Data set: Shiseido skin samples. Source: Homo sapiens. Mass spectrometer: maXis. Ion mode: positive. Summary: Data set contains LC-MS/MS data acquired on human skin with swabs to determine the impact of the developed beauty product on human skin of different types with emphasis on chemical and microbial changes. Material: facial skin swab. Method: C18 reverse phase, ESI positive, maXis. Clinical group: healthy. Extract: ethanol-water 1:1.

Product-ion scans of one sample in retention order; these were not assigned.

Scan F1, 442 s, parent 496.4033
85.1066 27
140.0927 23
177.1069 23
283.1715 34
309.2805 40
311.2928 28
364.1760 49
441.2062 25
479.3849 100
480.3914 46

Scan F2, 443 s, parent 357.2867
95.0856 28
97.0630 17
143.1022 19
227.2239 17
247.2360 60
265.2506 100
339.2847 54
340.2924 23
341.2924 18
355.3286 19

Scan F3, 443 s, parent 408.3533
89.0567 13
140.0368 75
141.0412 23
141.1665 8
195.1206 16
265.2511 10
390.8932 8
391.3390 100
392.3395 23
406.2993 53

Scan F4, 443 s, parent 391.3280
125.0947 21
174.9948 17
195.1201 100
221.1446 18
253.2510 17
264.0946 25
285.2828 15
324.8276 16
372.0486 20
389.2480 24

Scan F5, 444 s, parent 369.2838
367.2826 100

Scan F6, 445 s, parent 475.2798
99.0781 14
157.1213 12
215.1614 13
251.0459 49
307.1124 100
311.2975 21
363.1726 99
364.1775 19
419.2352 94
473.3447 15

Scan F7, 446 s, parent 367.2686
157.0108 77
163.9616 98
174.1395 75
185.0119 60
324.3217 90
325.2027 72
346.1069 58
350.1866 58
365.2734 100
365.3125 57

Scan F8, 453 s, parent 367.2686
203.9175 71
221.0301 64
244.7235 17
270.1176 34
276.1999 89
298.8818 48
308.9058 64
311.2991 100
327.1667 33
348.2506 63

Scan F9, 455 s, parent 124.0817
96.0818 100

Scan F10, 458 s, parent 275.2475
89.0608 10
111.0828 7
167.1479 7
201.2023 4
231.0641 7
257.2486 100
257.2944 6
258.2412 12
268.7342 5

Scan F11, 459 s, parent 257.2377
107.0846 86
117.0764 98
129.9637 80
135.1151 88
196.1020 100
205.1738 48
216.0849 93
219.1908 90
252.9059 67

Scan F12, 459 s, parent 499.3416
99.0786 61
159.0531 51
161.0962 52
311.2926 47
366.2466 58
396.7183 51
476.2885 44
490.5444 44
496.8380 60
497.3568 100

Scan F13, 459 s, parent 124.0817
123.0689 5
123.0905 9
124.0327 11
124.0848 100

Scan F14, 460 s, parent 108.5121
90.9457 99
100.5088 100

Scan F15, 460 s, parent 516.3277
81.0315 32
99.0792 54
117.0893 44
157.1220 100
265.1796 28
325.3118 32
395.2335 40
495.8581 32
513.3345 40
513.3814 46

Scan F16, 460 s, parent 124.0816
105.0031 7
124.0845 100

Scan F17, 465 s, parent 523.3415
140.0721 79
156.8865 68
175.1149 78
257.2838 94
271.2587 95
284.8136 80
299.2604 75
486.3930 92
508.4320 87
521.3541 100

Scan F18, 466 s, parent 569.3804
174.8966 79
199.0978 86
214.9222 82
303.1377 92
307.2604 100
315.2855 83
453.0285 69
506.8703 99
510.3552 92
548.4843 79

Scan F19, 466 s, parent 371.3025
171.1717 14
233.0720 17
255.2251 9
295.2645 100
296.2657 52
324.3211 16
355.0703 11
369.2618 9
369.3806 11
369.4193 7

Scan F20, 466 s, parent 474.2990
89.0600 72
137.1273 72
139.1125 74
142.9398 86
149.1318 100
166.0891 97
389.3093 61
442.3820 70
457.2085 63
457.7754 65

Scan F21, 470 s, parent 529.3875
117.0910 53
157.1250 100
216.1638 34
340.2992 33
507.4938 39
511.1711 38
526.2842 34
526.3707 38
527.3259 34
527.4096 34

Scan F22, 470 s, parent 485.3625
177.1100 18
185.1035 21
209.1275 20
229.1404 13
285.2416 13
309.1353 17
367.2563 13
430.1974 26
463.8553 15
483.3786 100

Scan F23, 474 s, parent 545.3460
101.0957 60
115.0777 100
157.1413 70
175.1310 61
239.1175 66
309.2955 76
429.3004 64
499.3409 66
534.8805 71
543.4063 88

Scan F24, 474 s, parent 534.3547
81.0322 78
99.0785 59
157.1211 90
158.1281 32
175.1330 100
191.1318 34
234.9256 38
240.9309 40
311.3008 35
532.3651 47

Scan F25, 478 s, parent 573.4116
86.0610 45
109.1011 27
235.1652 30
339.9466 28
360.7153 28
363.2514 35
529.6462 26
536.9926 29
560.8178 25
571.4133 100

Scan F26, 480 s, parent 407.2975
118.0873 100
140.0376 61
220.8521 20
235.1665 97
371.1931 90
380.8455 49
391.3695 61

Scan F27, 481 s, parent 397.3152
127.0743 17
275.0329 54
305.3032 18
350.9097 57
370.2024 75
395.3219 100

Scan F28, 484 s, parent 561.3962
81.0301 15
99.0809 58
117.0906 42
157.1217 100
175.1287 29
206.1379 21
215.1641 15
273.2074 22
291.2132 24
407.2978 14

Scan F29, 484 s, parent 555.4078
99.0850 66
115.0769 64
117.0929 60
123.0028 53
157.1249 67
284.8143 67
285.8153 86
486.3680 74
536.4778 67
553.3520 100

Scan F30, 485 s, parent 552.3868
99.0762 60
158.1246 85
202.9639 63
269.2431 65
470.3578 79
493.3505 100
507.2688 60
533.4310 61
537.0026 60
538.4888 65

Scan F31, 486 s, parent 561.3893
99.0811 70
100.0832 60
115.0757 46
117.0881 100
166.1309 60
249.1003 54
295.1814 67
349.2503 84
372.2436 55
487.3242 53

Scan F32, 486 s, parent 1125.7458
115.0749 66
216.1647 72
763.6968 71
810.5438 98
822.6526 70
860.0730 77
936.2874 68
945.1074 100
1059.1665 70
1095.3026 69

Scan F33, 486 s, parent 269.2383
85.0975 22
95.0823 23
111.0896 30
111.1191 29
125.1375 39
177.1621 24
199.1717 45
219.2125 86
237.2184 100
250.1835 25

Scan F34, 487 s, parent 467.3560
217.0356 55
245.0080 54
273.2587 58
281.0092 13
300.7964 51
303.7822 58
408.9858 60
461.9261 27
465.3563 100

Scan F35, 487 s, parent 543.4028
175.1357 76
268.0563 58
278.9575 55
335.0135 100
355.1001 60
406.7235 58
481.3278 63
500.2642 66
523.4445 67
537.2895 58

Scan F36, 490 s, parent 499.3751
208.9217 100
300.2842 73
397.1016 55
407.7791 98
419.3737 57
440.3147 58
441.1212 62
465.1349 88
479.4017 98
497.3969 67

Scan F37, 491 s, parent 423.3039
109.0999 40
167.0105 53
213.0407 31
244.8437 40
259.0997 35
321.2257 33
377.2326 43
382.7433 40
395.2628 37
421.3384 100

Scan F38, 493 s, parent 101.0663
80.4539 100

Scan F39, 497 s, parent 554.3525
116.9408 65
271.2133 54
274.1258 57
283.1633 72
356.8450 71
387.8916 75
435.2529 56
475.2913 100
516.3823 77
528.9888 54

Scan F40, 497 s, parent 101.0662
101.0693 100
101.2227 4
101.5515 11

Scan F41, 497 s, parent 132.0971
86.0968 57
90.5046 91
99.5106 69
99.5630 41
99.6108 23
100.5110 67
101.0098 73
109.5185 100

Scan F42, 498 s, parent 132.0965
84.0714 38
86.0671 63
86.0904 57
86.1232 11
115.9614 100

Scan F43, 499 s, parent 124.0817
83.0617 100

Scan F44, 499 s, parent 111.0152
91.0025 79
92.9478 100

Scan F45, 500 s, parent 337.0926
117.9553 72
162.9074 100
256.2698 50
319.3106 41
320.0904 47
335.1378 22
335.1624 67

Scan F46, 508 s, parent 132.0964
86.0968 100
86.9594 9
115.9686 52

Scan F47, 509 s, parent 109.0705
93.0421 27
109.0735 100

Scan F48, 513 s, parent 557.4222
132.1063 68
190.9102 50
223.0646 59
283.2284 100
360.8376 54
387.7359 49
449.2639 52
463.7577 89
543.6747 78
544.3359 88

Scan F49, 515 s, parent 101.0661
101.0698 100

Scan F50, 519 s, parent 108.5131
90.5066 100

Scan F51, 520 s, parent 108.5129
108.0392 71
108.0673 100

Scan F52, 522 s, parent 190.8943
110.0716 100
151.0609 66
172.1715 77

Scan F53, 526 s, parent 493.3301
188.0305 43
224.9763 55
240.1979 89
263.0181 44
327.2516 51
328.2596 100
375.9573 48
410.1005 63
415.1584 21
490.2700 71

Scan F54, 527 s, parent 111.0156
88.0032 100
97.0073 29
100.0100 80
102.0174 17
109.0130 97

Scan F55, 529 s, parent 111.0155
100.0125 100
106.0096 66
106.0528 22

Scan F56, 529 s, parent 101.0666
82.9393 100

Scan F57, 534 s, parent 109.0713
99.5098 34
109.0733 100

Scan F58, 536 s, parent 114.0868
80.4581 1
114.0908 100

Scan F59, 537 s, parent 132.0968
86.0981 86
106.1191 33
111.0184 100

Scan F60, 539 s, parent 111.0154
87.9175 14
97.0112 100
106.0104 48
